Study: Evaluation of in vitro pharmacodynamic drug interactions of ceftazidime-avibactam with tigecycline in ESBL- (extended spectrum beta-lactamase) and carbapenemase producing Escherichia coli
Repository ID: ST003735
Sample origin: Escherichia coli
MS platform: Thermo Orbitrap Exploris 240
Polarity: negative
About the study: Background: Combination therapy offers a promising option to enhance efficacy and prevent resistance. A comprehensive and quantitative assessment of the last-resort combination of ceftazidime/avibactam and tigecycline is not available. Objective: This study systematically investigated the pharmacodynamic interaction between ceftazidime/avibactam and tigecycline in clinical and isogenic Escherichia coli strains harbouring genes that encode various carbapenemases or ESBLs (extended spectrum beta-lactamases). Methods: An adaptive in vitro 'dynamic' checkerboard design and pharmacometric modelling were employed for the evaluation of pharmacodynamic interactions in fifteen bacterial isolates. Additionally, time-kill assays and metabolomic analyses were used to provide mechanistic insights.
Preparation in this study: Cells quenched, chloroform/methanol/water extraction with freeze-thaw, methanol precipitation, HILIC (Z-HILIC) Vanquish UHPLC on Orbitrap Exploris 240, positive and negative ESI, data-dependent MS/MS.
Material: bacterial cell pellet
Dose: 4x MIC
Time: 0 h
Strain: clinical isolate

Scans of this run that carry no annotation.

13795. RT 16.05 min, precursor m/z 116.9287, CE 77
# m/z	INTENSITY
55.0626	2
73.0298	13
74.0355	2
99.9260	32
102.0380	2
116.9287	100

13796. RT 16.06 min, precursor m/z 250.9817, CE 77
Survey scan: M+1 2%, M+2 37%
# m/z	INTENSITY
56.9423	73
56.9635	78
59.9672	76
61.0599	79
62.0576	73
68.9192	72
75.0806	79
76.9770	79
82.0471	96
84.0010	100
101.8584	73
124.0306	73
131.0011	76
161.9478	71
180.0290	79
182.8563	92
183.8092	74
190.1762	69
190.8017	89
199.2122	70
216.8919	82
222.0535	98

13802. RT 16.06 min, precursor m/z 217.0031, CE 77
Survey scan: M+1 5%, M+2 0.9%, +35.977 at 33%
# m/z	INTENSITY
50.5809	4
52.7478	3
59.0139	100
95.6059	4
117.6355	3
118.3187	4
174.9928	30
217.0032	14

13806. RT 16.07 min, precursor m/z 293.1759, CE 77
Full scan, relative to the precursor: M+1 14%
# m/z	INTENSITY
108.0927	8
154.9396	8
220.1478	37
221.1549	100
236.1056	55
274.8808	21

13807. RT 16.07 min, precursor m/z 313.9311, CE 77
# m/z	INTENSITY
51.9647	10
61.9884	100
62.3171	9
107.0345	10
134.1823	9
189.3542	10

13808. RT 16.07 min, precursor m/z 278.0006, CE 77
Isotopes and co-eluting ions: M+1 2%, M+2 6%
# m/z	INTENSITY
51.0416	77
51.3811	76
58.8351	90
61.9883	100
62.3088	88
64.4923	80
86.2094	88
87.2224	92
95.7610	85
97.3677	86
125.2676	99
194.2873	90

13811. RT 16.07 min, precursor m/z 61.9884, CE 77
# m/z	INTENSITY
45.9935	7
61.9885	100

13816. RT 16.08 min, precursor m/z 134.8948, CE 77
# m/z	INTENSITY
70.8992	4
99.9263	15
134.8947	100

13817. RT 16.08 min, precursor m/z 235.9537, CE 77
# m/z	INTENSITY
59.0139	100
108.5000	43
219.0127	41

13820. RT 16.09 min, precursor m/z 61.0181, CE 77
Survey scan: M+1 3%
# m/z	INTENSITY
60.9931	1
61.0182	100

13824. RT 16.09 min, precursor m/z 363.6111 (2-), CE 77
# m/z	INTENSITY
83.4569	94
89.3900	87
98.0042	78
126.6492	84
176.0556	87
260.9248	98
624.6434	100

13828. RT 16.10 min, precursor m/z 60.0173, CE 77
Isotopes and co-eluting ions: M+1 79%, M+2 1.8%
# m/z	INTENSITY
60.0173	100

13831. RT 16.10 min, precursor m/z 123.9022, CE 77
# m/z	INTENSITY
44.1554	8
44.2646	8
66.4730	8
70.0944	8
74.1245	8
120.2398	10
123.9023	100

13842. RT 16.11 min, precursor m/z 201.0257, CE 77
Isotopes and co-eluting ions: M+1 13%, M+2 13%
# m/z	INTENSITY
47.9474	4
59.0139	100
78.9592	4
159.1387	4
201.0276	5

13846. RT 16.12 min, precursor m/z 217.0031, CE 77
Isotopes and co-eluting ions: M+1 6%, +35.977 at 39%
# m/z	INTENSITY
59.0139	100
150.9093	4
174.9926	24
217.0038	8

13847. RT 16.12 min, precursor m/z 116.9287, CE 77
# m/z	INTENSITY
50.9969	2
73.0297	9
99.9260	36
116.9287	100

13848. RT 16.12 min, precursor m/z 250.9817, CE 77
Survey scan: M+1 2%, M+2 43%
# m/z	INTENSITY
54.6787	100
55.2645	76
60.0587	74
98.3749	88
105.3338	89
135.9627	83

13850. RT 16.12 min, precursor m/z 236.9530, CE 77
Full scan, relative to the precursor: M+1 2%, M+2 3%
# m/z	INTENSITY
59.2569	4
99.9260	29
100.9336	7
116.9289	100

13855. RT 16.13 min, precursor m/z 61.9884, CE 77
# m/z	INTENSITY
45.9935	7
61.9885	100

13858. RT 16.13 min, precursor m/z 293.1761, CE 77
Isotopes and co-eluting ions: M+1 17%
# m/z	INTENSITY
220.1468	49
221.1548	100
236.1062	57
274.8819	20

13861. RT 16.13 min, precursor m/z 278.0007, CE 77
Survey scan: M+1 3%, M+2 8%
# m/z	INTENSITY
61.9887	100
73.1663	57
198.7084	75

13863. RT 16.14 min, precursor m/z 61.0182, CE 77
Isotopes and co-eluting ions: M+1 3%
# m/z	INTENSITY
60.9932	1
61.0182	100

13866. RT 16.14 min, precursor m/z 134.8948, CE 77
# m/z	INTENSITY
59.0682	5
99.9262	14
103.8987	4
134.8948	100

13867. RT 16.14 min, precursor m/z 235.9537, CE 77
# m/z	INTENSITY
55.3831	36
59.0140	100
69.1994	39
73.9683	38
136.7115	39

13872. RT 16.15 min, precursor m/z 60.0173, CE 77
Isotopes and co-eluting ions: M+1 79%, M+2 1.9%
# m/z	INTENSITY
60.0173	100

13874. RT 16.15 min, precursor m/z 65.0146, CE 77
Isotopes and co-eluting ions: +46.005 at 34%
# m/z	INTENSITY
48.3428	4
65.0146	100

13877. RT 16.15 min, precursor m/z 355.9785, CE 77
# m/z	INTENSITY
60.7584	23
61.9885	100
65.4700	22
71.3168	21
94.1679	22
122.8058	22
194.0783	26
195.3508	23

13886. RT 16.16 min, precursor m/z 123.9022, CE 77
# m/z	INTENSITY
43.8718	7
50.0012	7
94.0300	10
123.9023	100

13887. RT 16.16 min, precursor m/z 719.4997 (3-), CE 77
# m/z	INTENSITY
199.6523	87
373.0434	99
980.5056	100

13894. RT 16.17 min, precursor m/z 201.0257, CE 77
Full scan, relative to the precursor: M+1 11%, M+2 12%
# m/z	INTENSITY
51.9386	4
59.0139	100
157.0357	4
172.1402	4

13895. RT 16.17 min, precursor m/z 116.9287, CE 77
# m/z	INTENSITY
60.0674	2
73.0296	11
99.9260	38
116.9287	100

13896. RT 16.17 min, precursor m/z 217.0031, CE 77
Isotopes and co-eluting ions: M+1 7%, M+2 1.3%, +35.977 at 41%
# m/z	INTENSITY
59.0139	100
62.0764	4
96.0800	4
174.9928	23
217.0040	8

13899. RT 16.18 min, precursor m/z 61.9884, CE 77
# m/z	INTENSITY
45.9935	6
61.9885	100

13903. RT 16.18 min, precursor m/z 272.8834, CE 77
# m/z	INTENSITY
99.9260	29
116.9287	100
254.8732	5
272.8832	6

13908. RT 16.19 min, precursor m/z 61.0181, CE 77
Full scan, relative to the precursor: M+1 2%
# m/z	INTENSITY
60.9931	1
61.0181	100

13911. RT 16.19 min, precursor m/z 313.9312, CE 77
# m/z	INTENSITY
50.6685	8
61.9884	100
94.9447	8
147.5145	9
267.7871	8

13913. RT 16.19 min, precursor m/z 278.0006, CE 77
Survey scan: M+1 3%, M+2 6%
# m/z	INTENSITY
61.9884	100
69.8449	70
75.1383	73
76.6257	72
77.4261	78
141.6293	75
152.0245	73

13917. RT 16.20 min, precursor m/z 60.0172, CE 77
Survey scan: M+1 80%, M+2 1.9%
# m/z	INTENSITY
60.0173	100

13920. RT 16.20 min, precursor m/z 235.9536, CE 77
# m/z	INTENSITY
59.0140	100
81.8793	49
124.1451	46
141.9398	50
213.9248	47

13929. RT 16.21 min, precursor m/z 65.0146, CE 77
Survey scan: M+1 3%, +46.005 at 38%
# m/z	INTENSITY
60.2789	4
65.0146	100

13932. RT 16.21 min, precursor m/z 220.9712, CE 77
# m/z	INTENSITY
82.2347	53
83.7590	48
91.4459	47
94.7171	55
103.1977	45
178.9845	100
189.7102	47

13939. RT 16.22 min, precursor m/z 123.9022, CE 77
# m/z	INTENSITY
44.8396	8
49.7340	8
50.6937	7
56.2768	9
94.0309	14
115.6198	10
123.9022	100

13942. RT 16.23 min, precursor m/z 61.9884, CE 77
# m/z	INTENSITY
45.9935	7
61.9884	100

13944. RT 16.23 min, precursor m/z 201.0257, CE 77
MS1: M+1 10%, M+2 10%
# m/z	INTENSITY
59.0139	100
157.0364	7
179.0127	5
201.0246	6

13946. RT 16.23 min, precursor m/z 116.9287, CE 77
# m/z	INTENSITY
44.9335	2
73.0296	7
99.9259	33
116.9287	100

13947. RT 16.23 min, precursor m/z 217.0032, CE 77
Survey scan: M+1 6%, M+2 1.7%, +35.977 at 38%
# m/z	INTENSITY
59.0139	100
95.0893	5
174.9920	26
217.0040	6

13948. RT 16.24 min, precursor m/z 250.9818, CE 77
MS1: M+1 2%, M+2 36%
# m/z	INTENSITY
51.2218	80
56.2418	76
66.7191	68
68.6629	71
69.7146	100
76.9416	70
95.0174	92
105.4362	83
114.8810	78

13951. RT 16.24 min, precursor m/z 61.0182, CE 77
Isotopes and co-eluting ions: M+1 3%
# m/z	INTENSITY
60.9933	1
61.0182	100

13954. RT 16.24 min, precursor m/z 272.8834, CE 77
# m/z	INTENSITY
99.9259	36
116.9287	100
159.8953	4
236.8613	4
272.8824	8

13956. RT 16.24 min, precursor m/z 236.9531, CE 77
# m/z	INTENSITY
76.9704	8
99.9259	32
116.9287	100
195.9819	4

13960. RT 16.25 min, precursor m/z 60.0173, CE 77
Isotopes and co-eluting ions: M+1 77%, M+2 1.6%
# m/z	INTENSITY
60.0173	100

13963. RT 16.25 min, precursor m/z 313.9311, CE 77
# m/z	INTENSITY
61.9884	100
91.6247	9
111.6909	10

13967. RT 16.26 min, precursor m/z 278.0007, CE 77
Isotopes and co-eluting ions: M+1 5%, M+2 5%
# m/z	INTENSITY
53.1365	92
61.9884	86
65.4629	80
71.7465	84
75.3260	86
88.0566	92
219.4199	92
221.4692	100

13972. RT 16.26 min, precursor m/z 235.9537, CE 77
# m/z	INTENSITY
55.3569	37
59.0141	100
61.9885	43
70.2277	40
71.6313	44
85.3192	45
96.6205	42
114.7676	47

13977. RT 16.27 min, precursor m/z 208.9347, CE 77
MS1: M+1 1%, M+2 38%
# m/z	INTENSITY
68.6525	84
71.1528	87
75.8998	81
137.2853	93
154.9481	100

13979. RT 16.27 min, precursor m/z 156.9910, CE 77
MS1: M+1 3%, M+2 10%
# m/z	INTENSITY
41.0719	10
59.0138	100
82.7732	10

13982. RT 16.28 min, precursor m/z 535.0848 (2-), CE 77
# m/z	INTENSITY
121.2357	86
174.3322	83
202.3787	91
426.0101	75
462.4781	80
576.1132	94
696.7766	100

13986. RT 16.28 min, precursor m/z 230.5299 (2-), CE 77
# m/z	INTENSITY
58.8768	20
68.5080	19
78.9542	17
78.9593	100
113.5372	15
130.2641	16
137.7579	16
162.2700	17
179.4311	16
297.6581	17
316.2286	17

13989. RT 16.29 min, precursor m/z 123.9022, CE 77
# m/z	INTENSITY
55.1478	11
94.0303	13
123.9023	100

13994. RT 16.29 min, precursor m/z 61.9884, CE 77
# m/z	INTENSITY
45.9935	6
61.9884	100

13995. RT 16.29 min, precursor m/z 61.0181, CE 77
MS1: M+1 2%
# m/z	INTENSITY
48.0428	1
61.0182	100

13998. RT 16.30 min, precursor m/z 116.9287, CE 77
# m/z	INTENSITY
57.9177	1
73.0296	6
99.9259	34
116.9287	100

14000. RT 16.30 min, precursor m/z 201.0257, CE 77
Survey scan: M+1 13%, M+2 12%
# m/z	INTENSITY
53.0765	4
59.0139	100
108.9371	4
157.0364	6
201.0257	4
